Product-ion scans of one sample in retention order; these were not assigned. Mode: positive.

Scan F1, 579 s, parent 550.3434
strong (>30%): 550.3433
medium (5-30%): 199.1706 227.2014
weak (<5%): 200.1752 547.4969 548.0494 228.2052 199.1429

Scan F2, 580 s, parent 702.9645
strong (>30%): 227.2024
medium (5-30%): 228.2049 255.2326 199.1704 283.2660 183.1729 184.0739 481.2661
weak (<5%): 133.0875 89.0613 393.2133 419.2291 384.3265 171.1358 443.2870 678.7511 699.4714 131.0875

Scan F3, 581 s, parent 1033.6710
strong (>30%): 1033.6708
medium (5-30%): 227.2022 199.1703
weak (<5%): 228.2036 200.1738 1029.7147 1030.7250 171.1384

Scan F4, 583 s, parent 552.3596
strong (>30%): 552.3595
medium (5-30%): 550.6315 227.2026 199.1708 550.3468 200.1747
weak (<5%): 228.2078 550.8412

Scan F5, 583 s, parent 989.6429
strong (>30%): 989.6431
medium (5-30%): 227.2012 199.1707
weak (<5%): 228.2018 200.1724 255.2338 985.6946 986.6901 184.0721 847.6638

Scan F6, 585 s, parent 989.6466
strong (>30%): 989.6441
medium (5-30%): 227.2013 255.2348 199.1715
weak (<5%): 171.1386 228.2082 184.0740 200.1776 986.1425 847.6718 256.2381 177.1160 172.1465

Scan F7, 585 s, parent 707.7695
strong (>30%): 707.7678 255.2341 227.2020 705.4442
medium (5-30%): 705.9436 133.0862 256.2379
weak (<5%): 184.0788 228.2054 525.2811 337.1101

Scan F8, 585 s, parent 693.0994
strong (>30%): 693.0950 227.2019 255.2309
medium (5-30%): 228.2042 691.4492 690.4348 569.3214 256.2355 525.2920 183.1745
weak (<5%): 690.9614 283.2657

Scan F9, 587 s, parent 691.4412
strong (>30%): 227.2015 255.2332 691.4504 689.4524
medium (5-30%): 133.0833 256.2357 689.1197 525.2939 228.2007 451.3802

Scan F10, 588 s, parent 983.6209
strong (>30%): 983.6191 255.2328 227.2012
medium (5-30%): 256.2369 133.0869 228.2065 981.6475 981.1352
weak (<5%): 199.1716 177.1147 896.0706 896.5634 184.0740 895.5588 419.2249 918.0759 171.1396 283.2661

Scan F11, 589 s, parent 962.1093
strong (>30%): 962.1054 255.2326 227.2015
medium (5-30%): 133.0870 256.2360 228.2048 959.6237
weak (<5%): 177.1106 89.0611 960.6021 959.1209 525.2922 481.2694 283.2613 960.1252 199.1712 569.3168 305.9820

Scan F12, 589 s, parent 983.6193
strong (>30%): 983.6173 227.2010 255.2336
medium (5-30%): 256.2376 228.2051 199.1701 133.0862 981.6448 981.1448 896.0667
weak (<5%): 895.5663 177.1115 896.5782 917.5872 89.0613 525.2935 569.3102 283.2609

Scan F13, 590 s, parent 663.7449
strong (>30%): 663.7450 227.2029
medium (5-30%): 255.2358 256.2357
weak (<5%): 569.3163 228.2083

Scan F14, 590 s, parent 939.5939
strong (>30%): 939.5900 227.2010 255.2333
medium (5-30%): 256.2363 133.0868 228.2058
weak (<5%): 199.1700 177.1127 305.9800 375.2070 171.1384 937.6053 283.2607 569.3218 525.2897 481.2640 937.1074 89.0607

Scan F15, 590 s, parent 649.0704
strong (>30%): 649.0691 227.2020
medium (5-30%): 255.2334 647.4174 337.1027 228.2057 199.1741 283.2650 425.2493

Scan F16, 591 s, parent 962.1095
strong (>30%): 962.1061 255.2330 227.2019
medium (5-30%): 256.2375 133.0859
weak (<5%): 228.2049 199.1693 959.6235 874.5563 874.0490 959.1229 569.3126 283.2639 960.1245 481.2637 525.2875 305.9837 960.5828

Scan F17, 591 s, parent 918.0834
strong (>30%): 918.0797 227.2021 255.2333
medium (5-30%): 228.2040 256.2370 133.0854
weak (<5%): 184.0734 915.6085 177.1144 199.1721 89.0614 283.2657 525.2943 305.9807 916.0934 331.1779 569.3135 915.1006

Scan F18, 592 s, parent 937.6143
strong (>30%): 255.2333 227.2017
medium (5-30%): 256.2370 133.0864 852.0391 228.2044 937.6096 851.5355 283.2650 852.5386 177.1124 525.2935 199.1685 305.9809
weak (<5%): 569.3185 89.0612 331.1759 393.2108

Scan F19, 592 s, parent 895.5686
strong (>30%): 895.5646 227.2019 255.2334
medium (5-30%): 256.2365 228.2044 133.0866 199.1704
weak (<5%): 184.0738 177.1120 893.5702 171.1394 283.2647 375.2037 893.0795 89.0605 481.2643 287.1519 257.2399

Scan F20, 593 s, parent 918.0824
strong (>30%): 918.0797 227.2013 255.2329
medium (5-30%): 228.2054 256.2367 133.0864
weak (<5%): 915.6022 283.2678 184.0748 525.2879 199.1704 89.0604 481.2647 177.1118 183.1747 916.0960 915.0967 211.2053

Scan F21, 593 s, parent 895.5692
strong (>30%): 895.5651 255.2328 227.2017
medium (5-30%): 256.2357 228.2051 133.0860
weak (<5%): 893.0873 199.1707 177.1126 283.2614 184.0722 893.5820 89.0618 525.2899 183.1731 481.2641 808.0158 155.0708

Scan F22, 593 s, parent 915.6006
strong (>30%): 227.2016 255.2324
medium (5-30%): 228.2057 256.2364 133.0855 829.5193 283.2627 830.0206 184.0740 199.1700 177.1115 830.5223 915.5988
weak (<5%): 569.3138 525.2924 481.2642 211.2052 831.0245

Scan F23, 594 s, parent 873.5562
strong (>30%): 873.5518 227.2017 255.2330
medium (5-30%): 228.2040 256.2364 184.0740 133.0864
weak (<5%): 871.5560 177.1129 283.2621 199.1706 89.0599 419.2295 871.0660 211.2058 175.0957 287.1451 375.2043

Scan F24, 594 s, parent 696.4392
strong (>30%): 696.4387 227.2016
medium (5-30%): 228.2053
weak (<5%): 255.2310 694.4683 229.2068 693.9575

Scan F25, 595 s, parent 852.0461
strong (>30%): 852.0391 227.2016 255.2319
medium (5-30%): 184.0738 256.2380 228.2044 133.0864 850.5339
weak (<5%): 199.1705 89.0602 171.1401 177.1157 849.5485 463.2547 481.2673 185.0752 243.1250 283.2630

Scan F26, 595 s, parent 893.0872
strong (>30%): 227.2017 255.2327
medium (5-30%): 184.0745 133.0873 256.2373 228.2053 807.5127 808.0127 283.2620 199.1694 808.5200 893.0852 525.2937
weak (<5%): 89.0610 177.1119 481.2650 183.1740 569.3161

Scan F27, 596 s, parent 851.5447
strong (>30%): 851.5381 227.2016 255.2330
medium (5-30%): 184.0735 256.2371 228.2053 133.0869
weak (<5%): 89.0607 199.1693 283.2648 177.1109 243.1246 171.1405 664.6031 131.0713 848.6755 183.1746 221.1367

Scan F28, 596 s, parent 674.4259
strong (>30%): 674.4250 227.2015
weak (<5%): 228.2066 619.7222

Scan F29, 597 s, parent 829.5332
strong (>30%): 184.0739 829.5242
medium (5-30%): 227.2018 255.2324 185.0770 256.2371
weak (<5%): 228.2058 133.0861 685.6151 826.6915

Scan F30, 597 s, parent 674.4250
strong (>30%): 674.4249 227.2017
weak (<5%): 199.1706 228.2044 255.2338 183.1776 229.2080 333.1973 200.1783

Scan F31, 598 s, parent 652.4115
strong (>30%): 652.4117
medium (5-30%): 227.2018
weak (<5%): 228.2051 183.1752 650.4360 619.3960 337.1014

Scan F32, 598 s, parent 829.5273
strong (>30%): 184.0741 829.5252 255.2329 227.2013
medium (5-30%): 185.0767 256.2361 228.2054
weak (<5%): 133.0864 685.6164 283.2636 826.6905 89.0625

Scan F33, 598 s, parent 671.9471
strong (>30%): 227.2013
medium (5-30%): 255.2316 228.2016 669.4362
weak (<5%): 669.9351

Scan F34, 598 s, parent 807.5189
strong (>30%): 807.5117 184.0742 255.2324 227.2020
medium (5-30%): 256.2357 228.2045 133.0863
weak (<5%): 185.0775 89.0608 199.1716 171.1355 177.1134 183.1774 619.5735 804.6476 525.2950 155.0687 287.1491

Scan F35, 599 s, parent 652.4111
strong (>30%): 652.4111
medium (5-30%): 227.2018 228.2044
weak (<5%): 255.2327 199.1695 337.1047 650.4349 575.3864 109.1018

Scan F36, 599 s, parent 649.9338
strong (>30%): 227.2018
medium (5-30%): 228.2060 255.2323 199.1699 337.1063
weak (<5%): 183.1746 99.0457 338.1149 229.2100 256.2367

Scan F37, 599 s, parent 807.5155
strong (>30%): 807.5128 184.0736 255.2328 227.2014
medium (5-30%): 228.2042 256.2363 133.0872 185.0778
weak (<5%): 199.1740 177.1117 283.2682 804.6432 211.2063 89.0604 109.1021 619.5666 803.6436 95.0846

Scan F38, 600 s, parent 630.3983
strong (>30%): 630.3987
medium (5-30%): 227.2017
weak (<5%): 228.2050 183.1757 255.2302

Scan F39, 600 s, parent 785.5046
strong (>30%): 785.4988 184.0739 227.2016 255.2337
medium (5-30%): 228.2055 256.2350 133.0890 185.0775
weak (<5%): 171.1387 177.1128

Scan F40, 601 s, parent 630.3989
strong (>30%): 630.3992
medium (5-30%): 227.2018
weak (<5%): 228.2047 255.2339 199.1704 183.1761

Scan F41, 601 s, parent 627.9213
strong (>30%): 227.2020
medium (5-30%): 228.2054 199.1714 255.2354
weak (<5%): 183.1773 109.1016 256.2356 625.0348 95.0869

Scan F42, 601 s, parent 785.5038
strong (>30%): 785.4995 184.0739 255.2329 227.2018
medium (5-30%): 256.2368 228.2037
weak (<5%): 185.0779 199.1716 133.0885 283.2624 89.0602 481.2675 183.1774

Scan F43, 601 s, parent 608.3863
strong (>30%): 608.3860
medium (5-30%): 227.2019
weak (<5%): 228.2051 183.1750

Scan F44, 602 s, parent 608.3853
strong (>30%): 608.3857
medium (5-30%): 227.2023
weak (<5%): 228.2050 199.1672 229.2069 255.2315 183.1763

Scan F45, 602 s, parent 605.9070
strong (>30%): 227.2015
medium (5-30%): 228.2061 255.2322
weak (<5%): 199.1691 183.1746 95.0857

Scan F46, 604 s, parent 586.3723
strong (>30%): 586.3719
medium (5-30%): 227.2012
weak (<5%): 228.2054 183.1733

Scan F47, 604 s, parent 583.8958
strong (>30%): 227.2011
medium (5-30%): 228.2056
weak (<5%): 183.1752 558.0170 199.1665 255.2355 573.3768 487.3329 582.3900 485.3083

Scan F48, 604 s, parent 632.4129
strong (>30%): 630.4001 632.4144 630.8989
medium (5-30%): 227.2029
weak (<5%): 228.2024 199.1700

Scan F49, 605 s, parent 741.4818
strong (>30%): 741.4720 255.2338
medium (5-30%): 227.2015 184.0742 256.2368 133.0850
weak (<5%): 283.2643 228.2002 738.4782 177.1172 89.0615 183.1759 284.2686 603.5345 97.1010

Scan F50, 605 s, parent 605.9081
strong (>30%): 227.2010
medium (5-30%): 228.2051
weak (<5%): 333.1879 255.2354 183.1736 283.2601 89.0603 229.2089

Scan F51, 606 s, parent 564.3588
strong (>30%): 564.3591
medium (5-30%): 227.2002
weak (<5%): 228.2043 310.3130 111.0465 561.3849

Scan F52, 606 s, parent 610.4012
strong (>30%): 610.4016 608.3837
medium (5-30%): 227.2023 608.8841
weak (<5%): 255.2346 199.1682 228.2079 203.0573

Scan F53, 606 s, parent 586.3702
strong (>30%): 227.2020 586.3718
medium (5-30%): 228.2037 171.1377
weak (<5%): 558.0349

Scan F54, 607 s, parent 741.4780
strong (>30%): 741.4735 255.2337
medium (5-30%): 227.1994 184.0734 228.2064 256.2350 283.2617
weak (<5%): 311.3002 199.1714 687.4167

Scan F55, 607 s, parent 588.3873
strong (>30%): 588.3873
medium (5-30%): 227.2007 586.3715 586.8766
weak (<5%): 228.2053 95.0824 255.2299 229.2092 333.1787

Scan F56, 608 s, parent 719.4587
strong (>30%): 719.4578
medium (5-30%): 255.2315 227.2007 184.0751 133.0867 717.1093 716.7850 717.4469
weak (<5%): 282.2840 177.1181 339.2847

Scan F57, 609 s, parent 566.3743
strong (>30%): 566.3735
medium (5-30%): 227.1999 564.3560
weak (<5%): 564.8576 282.2785 228.2065 310.3086 563.3755 299.3069 203.0567 95.0894

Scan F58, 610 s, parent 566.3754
strong (>30%): 566.3756
medium (5-30%): 227.2007 564.8541 564.3642 310.3150 282.2785
weak (<5%): 309.3284 199.1669

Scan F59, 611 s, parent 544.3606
strong (>30%): 544.3627
medium (5-30%): 227.2022 542.3455
weak (<5%): 494.0036 542.8531

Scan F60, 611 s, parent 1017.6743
strong (>30%): 1017.6745
medium (5-30%): 227.2007 255.2309 931.0927 228.2013 931.5919
weak (<5%): 283.2627 932.0865 133.0841 930.5799

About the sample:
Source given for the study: food metagenome
Acquired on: maXis
Method: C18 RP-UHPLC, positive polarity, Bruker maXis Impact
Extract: ethanol
Title: GFOP - Food - Plate5 meat
Accession: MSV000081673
